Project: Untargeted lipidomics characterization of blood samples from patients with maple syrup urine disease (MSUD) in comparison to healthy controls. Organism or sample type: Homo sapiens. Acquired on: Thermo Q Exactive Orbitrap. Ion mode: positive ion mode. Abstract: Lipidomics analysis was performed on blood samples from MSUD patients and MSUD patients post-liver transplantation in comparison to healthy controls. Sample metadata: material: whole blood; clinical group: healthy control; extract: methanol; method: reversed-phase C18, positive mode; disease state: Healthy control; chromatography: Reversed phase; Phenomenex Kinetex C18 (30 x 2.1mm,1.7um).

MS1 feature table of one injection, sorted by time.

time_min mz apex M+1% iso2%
0.20 331.0450 2.8e7 - -
0.20 337.0496 1.1e7 - -
0.20 613.1595 7.9e6 - -
0.20 349.0547 6.9e6 - -
0.20 308.0913 6.1e6 - -
0.20 348.0707 5.3e6 - -
0.20 651.1125 1.4e6 - -
0.20 371.9977 1.2e6 - -
0.22 162.1128 3.6e7 - -
0.22 241.1551 1.4e7 - -
0.22 353.0255 8.5e6 - -
0.22 204.1235 4.4e6 - -
0.22 375.0065 4.1e6 - -
0.22 137.0460 4.0e6 - -
0.22 254.0599 2.9e6 - -
0.22 371.0369 2.9e6 - -
0.22 369.0014 2.8e6 - -
0.22 359.0317 2.4e6 - -
0.22 390.9819 2.3e6 - -
0.22 387.0108 1.4e6 - -
0.22 396.9882 1.2e6 - -
0.22 408.9930 1.1e6 - -
0.22 156.0771 7.8e5 - -
0.22 393.0189 7.8e5 - -
0.22 406.9575 5.4e5 - -
0.22 386.0269 5.0e5 - -
0.24 160.1336 4.8e6 - -
0.24 146.1179 4.1e6 - -
0.24 291.1457 3.6e6 - -
0.24 219.0271 3.5e6 - -
0.24 132.1022 2.6e6 - -
0.24 170.0330 1.9e6 - -
0.24 276.0420 1.4e6 - -
0.24 207.0148 1.2e6 - -
0.24 412.9622 1.1e6 - -
0.24 166.0866 9.8e5 - -
0.24 180.9042 8.6e5 - -
0.24 134.1179 5.9e5 - -
0.24 201.9341 5.4e5 - -
0.24 428.9368 4.9e5 - -
0.24 192.0150 4.1e5 - -
0.24 424.9665 4.1e5 - -
0.26 156.0425 3.3e6 - -
0.26 276.9022 2.7e6 - -
0.26 268.9987 2.3e6 - -
0.26 200.0687 1.7e6 - -
0.26 196.8781 1.6e6 - -
0.26 152.0224 1.6e6 - -
0.26 260.9284 1.3e6 - -
0.26 208.0140 1.3e6 - -
0.26 278.8996 1.2e6 - -
0.26 192.0400 1.1e6 - -
0.26 166.9510 9.7e5 - -
0.26 279.1110 8.5e5 - -
0.26 241.0089 8.3e5 - -
0.26 222.9886 8.2e5 - -
0.26 241.9984 6.7e5 - -
0.26 176.0662 6.2e5 - -
0.26 440.9085 6.2e5 - -
0.26 150.9772 6.1e5 - -
0.26 329.9722 5.5e5 - -
0.26 193.9984 5.4e5 - -
0.26 358.9051 4.8e5 - -
0.26 256.9828 4.7e5 - -
0.26 330.9573 4.5e5 - -
0.26 448.8120 4.1e5 - -
0.28 284.9725 9.1e6 6 8
0.28 292.8759 4.6e6 - -
0.28 294.8736 2.5e6 - -
0.28 366.9758 2.1e6 8 7
0.28 186.9956 1.8e6 - -
0.28 472.8563 1.4e6 - -
0.28 212.8520 1.3e6 - -
0.28 258.9360 1.2e6 - -
0.28 456.8823 1.1e6 - -
0.28 308.8499 1.1e6 - -
0.28 448.9788 1.1e6 - -
0.28 554.8596 1.0e6 - -
0.28 474.8538 9.1e5 - -
0.28 652.8358 8.1e5 - -
0.28 538.8858 7.1e5 - -
0.28 310.8474 6.9e5 - -
0.28 374.8791 6.5e5 - -
0.28 636.8623 6.3e5 - -
0.28 556.8571 5.8e5 - -
0.28 458.8795 5.7e5 - -
0.28 390.8530 5.3e5 81 -
0.28 654.8356 5.0e5 - -
0.28 242.9621 4.3e5 - -
0.28 540.8835 4.2e5 - -
0.28 752.8114 4.0e5 - -
0.30 136.9402 2.6e7 2 16
0.30 316.9204 2.5e7 6 22
0.30 300.9464 2.0e7 6 14
0.30 218.9434 2.0e7 5 15
0.30 234.9173 1.4e7 4 21
0.30 332.8942 1.1e7 6 28
0.30 398.9236 1.1e7 9 22
0.30 414.8974 8.5e6 9 29
0.30 496.9006 8.0e6 11 29
0.30 480.9268 6.9e6 10 22
0.30 382.9496 6.7e6 10 13
0.30 202.9694 5.6e6 4 8
0.30 176.8755 5.0e6 - -
0.30 594.8775 4.8e6 13 33
0.30 578.9037 4.8e6 14 30
0.30 512.8747 4.8e6 11 41
0.30 464.9529 3.8e6 12 14
0.30 160.9015 3.3e6 - -
0.30 562.9298 3.1e6 14 24
0.30 610.8514 2.7e6 16 43
0.30 676.8803 2.5e6 14 41
0.30 660.9064 2.2e6 16 27
0.30 692.8541 2.1e6 15 45
0.30 528.8485 1.5e6 13 45
0.30 758.8831 1.4e6 14 43
0.30 774.8571 1.4e6 - -
0.30 274.9098 1.4e6 - -
0.30 546.9559 1.3e6 - -
0.30 340.8816 1.2e6 - -
0.30 178.8736 1.2e6 - -
0.30 644.9325 1.1e6 15 21
0.30 570.8332 1.1e6 - -
0.30 488.8302 9.7e5 - -
0.30 708.8277 9.7e5 15 50
0.30 324.9077 9.5e5 - -
0.30 790.8305 9.0e5 20 61
0.30 325.1711 8.9e5 24 -
0.30 742.9092 8.8e5 - -
0.30 356.8555 8.4e5 - -
0.30 872.8337 8.2e5 18 49
0.30 856.8600 7.8e5 15 38
0.30 438.8587 7.7e5 - -
0.30 572.8311 7.5e5 - -
0.30 586.8072 6.9e5 - -
0.30 144.9276 6.8e5 - -
0.30 422.8847 6.7e5 - -
0.30 490.8275 6.7e5 - -
0.30 776.8557 6.6e5 - -
0.30 618.8385 6.5e5 - -
0.30 840.8863 6.5e5 - -
0.30 520.8619 5.8e5 - -
0.30 668.8095 5.8e5 - -
0.30 536.8358 5.6e5 - -
0.30 588.8052 5.4e5 - -
0.30 162.8996 5.1e5 - -
0.30 290.8838 4.9e5 - -
0.30 734.8389 4.9e5 - -
0.30 750.8124 4.8e5 - -
0.30 634.8122 4.7e5 - -
0.30 628.8234 4.6e5 - -
0.30 806.8043 4.5e5 - -
0.30 726.9353 4.4e5 - -
0.30 670.8092 4.2e5 - -
0.30 628.9586 4.1e5 - -
0.30 454.8326 4.0e5 - -
0.32 430.8714 1.5e6 9 35
0.32 626.8252 8.3e5 - -
0.32 407.1832 7.9e5 21 -
0.32 526.2336 4.3e5 - -
0.34 439.2093 9.6e5 23 -
0.34 590.2857 7.2e5 - -
0.34 488.2774 6.9e5 - -
0.34 450.3214 5.5e5 - -
0.36 389.1491 5.4e5 - -
0.38 351.1933 9.2e5 18 -
0.38 389.1723 4.2e5 - -
0.43 421.1988 1.4e6 22 6
0.43 409.2716 5.0e5 25 -
0.54 453.1673 1.2e7 26 6
0.54 473.2647 9.3e5 27 5
0.54 432.2382 8.1e5 28 5
0.60 387.1931 6.2e5 19 -
0.60 184.0819 5.5e5 4 14
0.60 425.1489 4.6e5 20 -
0.60 165.0511 4.4e5 5 16
0.60 225.1085 4.1e5 - -
0.60 244.1394 4.0e5 11 -
0.62 415.2116 3.1e6 26 4
0.82 616.1772 3.3e6 42 9
0.82 676.2347 8.9e5 45 10
0.88 372.3108 6.1e5 23 -
0.99 380.2562 2.5e6 20 2
0.99 468.3088 1.5e6 25 -
1.03 398.3267 6.8e5 23 3
1.10 436.2825 5.3e5 26 -
1.12 494.3244 2.1e6 27 4
1.12 382.2718 1.8e6 20 3
1.12 640.3458 7.3e5 32 -
1.17 424.3420 6.5e6 27 4
1.21 393.2400 4.7e5 - -
1.23 544.3399 3.4e6 31 6
1.23 482.3243 1.1e6 25 -
1.23 524.2984 8.5e5 27 -
1.23 652.4181 5.6e5 - -
1.25 520.3398 1.4e7 30 5
1.25 526.2927 9.7e5 32 -
1.25 558.2956 8.9e5 31 9
1.25 542.3219 7.4e5 29 -
1.30 502.2927 7.8e6 28 5
